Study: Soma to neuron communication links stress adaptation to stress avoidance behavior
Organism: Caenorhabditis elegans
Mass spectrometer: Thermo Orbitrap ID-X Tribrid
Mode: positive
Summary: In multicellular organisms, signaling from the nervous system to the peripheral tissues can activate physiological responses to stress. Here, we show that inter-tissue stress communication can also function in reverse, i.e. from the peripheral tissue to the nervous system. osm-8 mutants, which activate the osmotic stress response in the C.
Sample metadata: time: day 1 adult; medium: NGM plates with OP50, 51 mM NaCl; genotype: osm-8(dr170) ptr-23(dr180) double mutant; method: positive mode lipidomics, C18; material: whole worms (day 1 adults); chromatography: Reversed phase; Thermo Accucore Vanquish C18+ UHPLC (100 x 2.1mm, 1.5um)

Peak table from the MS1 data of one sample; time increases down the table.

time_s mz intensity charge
86 429.227 2.9e5 -
86 466.292 2.7e5 -
86 368.316 2.4e5 -
86 832.390 1.7e5 -
86 490.243 1.6e5 -
86 518.275 1.6e5 -
88 388.241 1.0e6 1
88 307.263 5.0e5 1
88 274.165 3.0e5 -
88 412.321 2.8e5 -
88 285.170 2.2e5 -
88 272.149 1.9e5 -
88 315.180 1.5e5 -
89 503.324 1.4e6 1
89 1051.715 9.6e5 1
89 567.364 9.5e5 1
89 625.442 9.0e5 1
89 334.186 7.3e5 1
89 354.285 6.1e5 -
89 336.202 4.1e5 -
89 351.243 2.7e5 3
89 564.338 2.6e5 -
89 323.222 2.0e5 -
89 458.293 1.9e5 -
89 305.247 1.4e5 -
91 516.308 8.5e5 1
91 584.306 4.8e5 1
91 309.242 4.7e5 -
91 561.230 4.5e5 1
91 325.274 3.3e5 1
91 311.258 3.2e5 -
91 288.290 2.0e5 -
91 294.861 1.9e5 -
91 597.302 1.7e5 -
91 626.353 1.7e5 -
91 319.194 1.4e5 -
92 576.369 2.8e5 2
92 255.123 2.3e5 -
92 506.257 2.0e5 -
92 450.306 1.7e5 -
92 309.279 1.5e5 -
92 444.259 1.5e5 -
92 356.316 1.4e5 -
94 613.406 2.8e5 -
94 674.364 2.7e5 1
94 534.289 2.2e5 -
94 562.322 1.4e5 -
95 251.200 7.4e5 -
95 399.199 1.4e5 -
98 376.233 5.0e5 -
98 696.387 4.2e5 1
98 641.437 3.1e5 1
98 267.159 2.4e5 -
98 390.212 2.3e5 -
98 516.243 2.1e5 -
98 260.149 1.5e5 -
100 489.209 1.5e6 1
100 362.217 9.6e5 -
100 554.332 9.0e5 1
100 559.301 5.5e5 1
100 587.332 5.2e5 1
100 492.307 3.2e5 1
100 510.269 3.1e5 -
100 568.348 2.8e5 -
100 266.150 2.7e5 -
100 711.406 2.3e5 1
100 600.328 2.3e5 -
100 478.301 2.3e5 -
100 413.196 2.1e5 -
100 390.285 1.7e5 -
100 505.183 1.7e5 -
100 341.157 1.6e5 -
100 564.256 1.6e5 -
100 526.300 1.6e5 -
100 329.196 1.6e5 -
100 454.264 1.6e5 -
100 540.317 1.5e5 -
100 362.254 1.5e5 -
101 395.206 1.1e6 1
101 467.227 9.1e5 1
101 525.280 4.6e5 1
101 322.186 2.6e5 -
101 452.322 2.5e5 -
101 379.216 2.2e5 -
101 321.279 1.8e5 -
101 656.356 1.6e5 -
101 278.160 1.4e5 -
103 442.258 2.4e5 -
103 416.264 2.3e5 -
103 414.227 2.2e5 -
103 294.206 1.9e5 -
103 255.232 1.7e5 -
103 383.167 1.5e5 -
104 384.311 1.1e6 1
104 388.242 5.5e5 1
104 857.464 2.5e5 1
104 251.128 2.2e5 -
104 444.295 1.7e5 -
104 455.171 1.5e5 -
106 446.326 1.0e6 1
106 298.347 4.3e5 -
106 367.320 2.7e5 -
106 384.347 2.4e5 -
106 323.146 1.6e5 -
108 478.235 1.1e6 1
108 433.177 1.0e6 1
108 472.290 7.8e5 1
108 256.227 7.6e5 -
108 450.204 4.9e5 1
108 491.231 2.6e5 -
108 316.175 2.5e5 -
108 904.550 1.9e5 -
108 297.170 1.7e5 -
109 503.324 1.1e6 1
109 267.232 6.9e5 1
111 480.308 1.3e6 1
111 564.306 1.0e6 1
111 323.258 9.0e5 1
111 257.138 2.0e5 -
111 274.274 1.9e5 -
111 522.259 1.8e5 -
112 422.326 3.0e5 -
112 372.311 2.6e5 -
112 340.285 2.2e5 -
112 484.384 2.2e5 -
112 528.410 1.5e5 -
114 561.364 1.2e6 2
114 640.361 9.6e5 1
114 1121.721 5.1e5 1
114 431.295 2.2e5 -
114 492.280 2.2e5 -
114 281.247 2.1e5 -
114 342.300 1.9e5 -
115 440.358 2.8e5 -
117 357.215 7.4e5 2
117 735.404 5.3e5 1
117 645.937 4.4e5 2
117 286.274 4.1e5 -
117 268.263 3.8e5 1
117 452.249 2.5e5 -
117 396.332 2.5e5 -
117 355.284 1.9e5 -
117 374.326 1.7e5 -
117 742.476 1.7e5 -
117 424.254 1.4e5 -
118 476.277 4.9e5 1
118 430.961 2.8e5 -
118 605.390 1.9e5 2
120 468.308 1.1e6 1
120 567.364 8.4e5 1
120 540.306 2.6e5 -
120 328.204 2.2e5 -
120 335.279 2.1e5 -
120 286.157 2.0e5 -
120 598.884 1.9e5 -
120 654.377 1.4e5 -
121 267.172 1.0e6 1
121 269.247 4.9e5 1
121 506.323 4.8e5 1
121 385.183 1.9e5 -
121 528.272 1.6e5 -
121 352.306 1.4e5 -
123 334.178 7.0e5 1
123 398.326 4.4e5 1
123 291.253 4.1e5 1
123 698.402 2.1e5 -
124 616.360 2.6e5 -
124 668.393 2.1e5 1
124 349.241 1.4e5 -
126 922.507 2.3e5 -
126 448.342 1.7e5 -
126 281.166 1.5e5 -
127 682.371 3.4e5 1
127 666.377 2.7e5 -
127 326.269 1.9e5 -
127 736.419 1.4e5 -
129 426.262 3.0e5 -
129 798.391 1.7e5 -
129 292.224 1.7e5 -
129 303.193 1.5e5 -
130 399.250 6.3e5 1
130 452.277 4.0e5 -
130 395.100 3.4e5 -
130 294.243 1.8e5 -
132 324.217 1.5e6 1
132 317.115 9.0e5 1
132 579.293 5.9e5 1
132 332.331 4.9e5 1
133 258.243 8.1e5 1
133 386.326 3.2e5 -
135 566.321 3.0e5 -
135 391.320 2.5e5 -
135 314.269 2.4e5 -
135 253.144 1.6e5 -
136 692.392 4.4e5 1
136 295.263 3.8e5 -
136 634.370 1.8e5 -
138 351.289 2.4e5 -
138 542.426 2.4e5 -
138 320.258 2.1e5 -
